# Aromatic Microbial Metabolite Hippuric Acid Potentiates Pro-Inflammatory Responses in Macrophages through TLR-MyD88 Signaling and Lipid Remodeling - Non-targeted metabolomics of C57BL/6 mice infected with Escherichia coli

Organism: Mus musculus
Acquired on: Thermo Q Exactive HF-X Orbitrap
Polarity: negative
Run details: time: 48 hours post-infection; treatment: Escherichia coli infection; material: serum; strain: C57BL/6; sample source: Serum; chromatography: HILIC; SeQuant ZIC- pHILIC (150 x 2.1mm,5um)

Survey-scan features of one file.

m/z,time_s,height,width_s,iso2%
859.847,568,2.9e5,8,-
285.987,568,2.1e5,9,-
138.020,569,2.3e6,6,-
90.986,569,1.2e6,10,-
409.676,569,1.1e6,9,-
91.041,569,1.0e6,10,-
382.101,569,7.5e5,8,-
90.987,569,7.0e5,10,-
327.338,569,6.3e5,7,-
91.042,569,5.9e5,10,-
254.034,569,4.9e5,8,-
846.815,569,4.1e5,9,-
91.097,569,3.9e5,9,-
204.716,569,3.5e5,10,-
204.841,569,3.0e5,10,-
204.719,569,2.6e5,10,-
272.280,569,2.6e5,4,-
91.098,569,2.5e5,9,-
326.937,570,1.7e6,10,-
327.138,570,1.4e6,10,-
174.088,570,7.6e5,3,-
327.539,570,2.4e5,8,-
137.041,571,3.7e6,8,-
136.044,571,2.6e6,13,-
88.040,571,7.9e5,20,-
904.863,571,3.2e5,8,-
809.846,571,3.1e5,4,-
124.007,573,2.2e6,7,-
133.027,573,1.7e6,8,-
91.022,573,1.7e6,15,-
143.108,573,1.7e6,13,-
205.961,573,3.9e5,13,-
111.508,573,3.6e5,9,-
92.048,573,2.4e5,12,-
84.009,574,3.3e6,4,-
162.049,574,2.1e6,6,-
768.332,574,1.1e6,10,-
156.030,574,1.1e6,8,-
99.045,574,5.6e5,9,-
511.885,574,4.8e5,11,-
